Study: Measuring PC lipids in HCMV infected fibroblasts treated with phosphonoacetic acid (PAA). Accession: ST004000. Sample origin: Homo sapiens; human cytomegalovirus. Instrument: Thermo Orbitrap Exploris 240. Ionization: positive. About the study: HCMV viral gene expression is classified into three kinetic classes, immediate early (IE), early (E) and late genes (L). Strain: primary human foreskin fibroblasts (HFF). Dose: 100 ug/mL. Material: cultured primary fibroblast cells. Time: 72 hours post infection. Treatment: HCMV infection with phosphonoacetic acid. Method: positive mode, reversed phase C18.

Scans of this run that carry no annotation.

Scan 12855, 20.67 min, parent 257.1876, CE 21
Major (above 25% of base peak)	257.1875
Minor (below 25%)	226.0732,195.0122,139.8662,133.0007,130.9821,117.1570,82.9002

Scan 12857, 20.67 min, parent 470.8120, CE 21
Major (above 25% of base peak)	454.2293,413.2672,408.7863,387.8624,363.7900,225.9117,194.1733,138.1113,60.9394

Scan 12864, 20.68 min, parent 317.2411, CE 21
Major (above 25% of base peak)	102.1277
Minor (below 25%)	312.6953,128.1149,92.9048

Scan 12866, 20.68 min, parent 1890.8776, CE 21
Major (above 25% of base peak)	908.1765,621.3396,276.5828,259.7486,254.8283,220.9721,201.5931,184.8641,174.1964,164.9209

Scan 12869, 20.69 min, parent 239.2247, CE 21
Major (above 25% of base peak)	102.1277
Minor (below 25%)	207.1844,126.9975,89.0597

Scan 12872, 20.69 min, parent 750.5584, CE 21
Major (above 25% of base peak)	750.5580,88.1120

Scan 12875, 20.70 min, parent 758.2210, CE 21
Major (above 25% of base peak)	758.2215,299.0618
Minor (below 25%)	626.4047,503.1072,502.2290,429.0883,415.0370,359.0288,355.0701,344.9779,341.0176,308.6915,281.0513,239.0942,221.0845,150.8173,149.0449,84.0228

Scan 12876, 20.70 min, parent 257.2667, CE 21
Major (above 25% of base peak)	257.2668
Minor (below 25%)	196.0051,195.0123,194.0092,115.9952,108.9808,96.9417,71.9954

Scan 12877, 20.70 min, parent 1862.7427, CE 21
Major (above 25% of base peak)	1392.2606,978.9751,739.9148,694.0693,439.0270,345.9669,326.1620,289.9584,233.1073,208.6481

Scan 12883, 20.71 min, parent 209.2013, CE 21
Major (above 25% of base peak)	209.2012
Minor (below 25%)	149.0234

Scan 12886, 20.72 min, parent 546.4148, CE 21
Major (above 25% of base peak)	539.5271,331.7964,308.2814,213.8869,156.1385,129.9860,110.1212,97.0206,96.9302,93.0503

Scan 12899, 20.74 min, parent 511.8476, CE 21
Major (above 25% of base peak)	443.8657,361.7953,353.1319,327.2014,197.9956,91.8667,89.0598,76.9544

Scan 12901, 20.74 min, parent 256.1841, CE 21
Major (above 25% of base peak)	256.1841
Minor (below 25%)	194.0093,157.0792,125.1072

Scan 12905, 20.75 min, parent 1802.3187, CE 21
Major (above 25% of base peak)	1386.8889,962.4780,317.5410,178.6784,167.5518

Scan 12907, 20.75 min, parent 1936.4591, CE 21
Major (above 25% of base peak)	799.6320,324.5029,271.2620,212.2299,180.9644,158.9480

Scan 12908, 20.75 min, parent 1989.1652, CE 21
Major (above 25% of base peak)	1012.2928,895.3841,811.0659,420.6189,414.0416,372.9745,328.0254,246.6654,243.7694,204.8988,163.2888

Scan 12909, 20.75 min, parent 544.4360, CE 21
Major (above 25% of base peak)	330.8375,244.1442,227.0833,125.8403,124.8783,94.9145

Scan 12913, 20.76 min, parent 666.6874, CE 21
Major (above 25% of base peak)	666.6888,102.1277
Minor (below 25%)	589.0020,565.5645,554.3362,210.0827,206.2360,109.0302,92.9633

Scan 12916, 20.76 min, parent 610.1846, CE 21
Major (above 25% of base peak)	610.1828,355.0702,299.0614
Minor (below 25%)	575.4161,549.2440,537.5355,285.0108,266.0241,197.9760,192.0035,156.8267,74.0964

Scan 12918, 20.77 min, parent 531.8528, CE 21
Major (above 25% of base peak)	367.3228,354.1390,301.2670,297.8983,142.1227,101.8925

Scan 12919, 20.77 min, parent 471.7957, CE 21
Major (above 25% of base peak)	324.6671,203.0978,156.9273,102.1278,88.1121,63.0867

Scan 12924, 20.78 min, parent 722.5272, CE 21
Major (above 25% of base peak)	722.5264,663.4525,607.3907
Minor (below 25%)	706.2103,640.0792,551.3275,522.9283,495.2648,485.1547,166.1735,154.9973,113.0176

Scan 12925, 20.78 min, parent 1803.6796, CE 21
Major (above 25% of base peak)	1611.0020,1418.7815,1205.0563,1050.8075,570.3923,350.8374,262.5867

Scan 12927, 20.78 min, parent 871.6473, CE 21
Major (above 25% of base peak)	209.2013
Minor (below 25%)	871.6451,668.6964,523.4436,199.7943,162.0137,159.8698,111.0130

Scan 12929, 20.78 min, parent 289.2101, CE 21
Major (above 25% of base peak)	88.1120
Minor (below 25%)	114.9154,67.0123,54.0134

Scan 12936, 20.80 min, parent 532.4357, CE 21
Major (above 25% of base peak)	311.0422,165.8792,142.1225,113.8957,95.0640,81.0969
Minor (below 25%)	194.1064

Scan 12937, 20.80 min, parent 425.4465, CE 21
Major (above 25% of base peak)	383.8001,365.7901,278.0864,96.0372,52.9484
Minor (below 25%)	288.0681

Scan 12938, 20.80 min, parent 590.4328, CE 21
Major (above 25% of base peak)	590.4315,330.8458,102.1278
Minor (below 25%)	482.7853,477.2958,305.8339,272.2607,143.8881,116.8391,74.9437,68.9893,68.0013

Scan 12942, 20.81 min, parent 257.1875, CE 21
Major (above 25% of base peak)	257.1875
Minor (below 25%)	196.0050,195.0122,172.8603,72.9069,58.9634

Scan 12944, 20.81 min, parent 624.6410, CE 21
Major (above 25% of base peak)	624.6376,88.1120
Minor (below 25%)	565.5637,537.5377,370.1240,299.0617,295.1029,282.2804,246.9591,114.8667,111.9977

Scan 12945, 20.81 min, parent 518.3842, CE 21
Major (above 25% of base peak)	400.0999,372.8473,301.2794,128.1070,90.9985,88.1121

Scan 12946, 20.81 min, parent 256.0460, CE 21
Major (above 25% of base peak)	256.0460,194.0092
Minor (below 25%)	125.1073

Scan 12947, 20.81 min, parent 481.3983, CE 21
Major (above 25% of base peak)	422.8393,381.8000,363.7898
Minor (below 25%)	440.8499,423.8501,370.0081,319.8002,318.7924,291.8045,243.9409

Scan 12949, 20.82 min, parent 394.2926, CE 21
Major (above 25% of base peak)	209.1176,153.0934,150.0271,149.0232,138.1730,58.9946,57.0699
Minor (below 25%)	371.3929

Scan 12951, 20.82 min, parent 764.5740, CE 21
Major (above 25% of base peak)	764.5742,102.1277

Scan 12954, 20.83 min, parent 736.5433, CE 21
Major (above 25% of base peak)	736.5422
Minor (below 25%)	663.4524,607.3882,551.3268,495.2653,454.1010,240.2410,198.9510,113.9938

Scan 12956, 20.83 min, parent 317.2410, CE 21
Major (above 25% of base peak)	102.1277
Minor (below 25%)	313.2336,272.0190,247.2877,76.0446

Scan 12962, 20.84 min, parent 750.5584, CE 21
Major (above 25% of base peak)	750.5580,88.1120

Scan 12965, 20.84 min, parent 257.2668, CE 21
Major (above 25% of base peak)	257.2668
Minor (below 25%)	196.0054,195.0125,126.0571,111.0300,103.0983,96.8570

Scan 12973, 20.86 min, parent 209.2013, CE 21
Major (above 25% of base peak)	209.2010
Minor (below 25%)	167.0340,149.0233

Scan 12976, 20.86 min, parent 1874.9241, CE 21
Major (above 25% of base peak)	1564.5795,436.0062,420.2777,407.8045,385.4883,190.9718

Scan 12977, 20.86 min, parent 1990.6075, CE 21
Major (above 25% of base peak)	1708.1420,1357.3920,1239.8430,691.9344,526.7594,441.5492,430.3209,396.9475,342.0110,253.7180,159.5068

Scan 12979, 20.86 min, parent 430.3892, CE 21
Major (above 25% of base peak)	158.9642
Minor (below 25%)	430.3905,360.0289,150.1832,64.9774,60.0809

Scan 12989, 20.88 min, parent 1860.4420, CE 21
Major (above 25% of base peak)	1347.1116,1255.7675,451.5196,402.0895,372.8652,323.8513,307.4548,300.6017,267.3169,231.4038,179.3863

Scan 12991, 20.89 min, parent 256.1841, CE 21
Major (above 25% of base peak)	256.1841
Minor (below 25%)	194.0094,125.1072

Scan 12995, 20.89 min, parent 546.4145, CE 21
Major (above 25% of base peak)	376.0373,355.7639,316.3722,191.0840,165.0913,156.1385,148.8883,63.0622

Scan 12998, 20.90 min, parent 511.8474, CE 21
Major (above 25% of base peak)	452.1090,205.0282,133.0856,132.0608,73.0483

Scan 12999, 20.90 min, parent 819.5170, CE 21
Major (above 25% of base peak)	709.6953,562.2942,227.7991,188.2030,156.1751

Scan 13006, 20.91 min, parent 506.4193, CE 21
Major (above 25% of base peak)	333.1223,311.9757,102.1278,82.9611

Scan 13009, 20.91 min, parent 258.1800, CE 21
Major (above 25% of base peak)	258.1787
Minor (below 25%)	228.2164,196.0053,135.8521,61.9722

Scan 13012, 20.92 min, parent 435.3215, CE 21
Major (above 25% of base peak)	435.3254,406.1328,400.1243,310.3849,214.0059,116.9779,80.0982,57.9091

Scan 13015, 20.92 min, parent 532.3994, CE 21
Major (above 25% of base peak)	142.1227,94.8981
Minor (below 25%)	282.2459,139.9493

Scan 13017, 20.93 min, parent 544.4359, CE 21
Major (above 25% of base peak)	429.6581,417.5021,235.2680,227.0836,224.7727,102.1272

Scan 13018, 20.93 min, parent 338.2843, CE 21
Major (above 25% of base peak)	338.2862,256.2636
Minor (below 25%)	321.3153,303.3042,83.0854

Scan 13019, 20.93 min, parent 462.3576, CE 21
Major (above 25% of base peak)	155.8898,150.8745,81.9333

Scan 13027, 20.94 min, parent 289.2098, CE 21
Major (above 25% of base peak)	88.1121
Minor (below 25%)	277.0279,212.2180,165.8068,126.9151,82.0010,78.9139,60.9509,56.9305

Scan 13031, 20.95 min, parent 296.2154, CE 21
Major (above 25% of base peak)	296.2155,207.1856
Minor (below 25%)	125.1073,90.9765

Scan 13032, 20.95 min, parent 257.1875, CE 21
Major (above 25% of base peak)	257.1874
Minor (below 25%)	232.9906,202.0671,195.0125,130.9818

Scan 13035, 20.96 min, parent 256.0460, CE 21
Major (above 25% of base peak)	256.0460,194.0091
Minor (below 25%)	125.1073

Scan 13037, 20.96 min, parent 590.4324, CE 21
Major (above 25% of base peak)	330.8437,102.1277
Minor (below 25%)	590.4285,551.9082,474.7536,391.4237,376.2992,216.9848,115.9383

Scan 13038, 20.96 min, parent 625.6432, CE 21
Major (above 25% of base peak)	625.6350,88.1121
Minor (below 25%)	566.5710,550.7926,513.2546,389.2045,239.0953,183.0491,98.9843,75.9126

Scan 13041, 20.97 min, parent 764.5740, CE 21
Major (above 25% of base peak)	764.5737,102.1277

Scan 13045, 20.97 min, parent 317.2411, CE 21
Major (above 25% of base peak)	102.1276
Minor (below 25%)	192.1878,185.0181,176.8319,159.1504,54.8936,52.0808

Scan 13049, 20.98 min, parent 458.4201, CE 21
Major (above 25% of base peak)	384.1416,221.8414,184.1436,182.9180,112.1358,79.0072,74.9861,70.9738,62.8896

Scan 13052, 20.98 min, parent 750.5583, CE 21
Major (above 25% of base peak)	750.5578,88.1120

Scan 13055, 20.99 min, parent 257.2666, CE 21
Major (above 25% of base peak)	257.2669
Minor (below 25%)	215.1264,196.0048,195.0126,173.9956

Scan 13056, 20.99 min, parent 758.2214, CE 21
Major (above 25% of base peak)	758.2217,299.0619
Minor (below 25%)	503.1079,429.0891,415.0379,359.0287,355.0702,344.9772,341.0186,299.8000,281.0511,259.1502,239.0945,221.0845,205.9622,194.1092,167.0552,149.0449

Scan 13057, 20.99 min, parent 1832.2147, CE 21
Major (above 25% of base peak)	1465.4960,1388.1431,1185.8533,1049.2173,567.6874,279.7572,260.4937,239.5723,226.6101

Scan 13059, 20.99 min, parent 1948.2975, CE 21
Major (above 25% of base peak)	1777.0752,1702.4025,1515.2655,1098.8960,906.5087,495.6511,391.2968,232.5406,228.9477,202.9934

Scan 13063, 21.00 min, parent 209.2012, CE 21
Major (above 25% of base peak)	209.2011
Minor (below 25%)	149.0234

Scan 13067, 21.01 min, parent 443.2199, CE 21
Major (above 25% of base peak)	443.2194,66.0515

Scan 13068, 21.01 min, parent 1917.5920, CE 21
Major (above 25% of base peak)	1014.3804,953.2141,911.4514,743.1637,730.7804,686.6409,642.4390,542.1588,409.9899,320.4905,193.2795,188.1364,167.8144,160.8980

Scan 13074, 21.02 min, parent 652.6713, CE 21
Major (above 25% of base peak)	652.6685,88.1120
Minor (below 25%)	565.5640,558.9146,495.7227,351.2485,262.1038,221.2517,89.1221

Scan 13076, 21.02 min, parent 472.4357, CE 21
Major (above 25% of base peak)	159.8555,138.0900,114.0315,109.9134,102.1278,72.0571
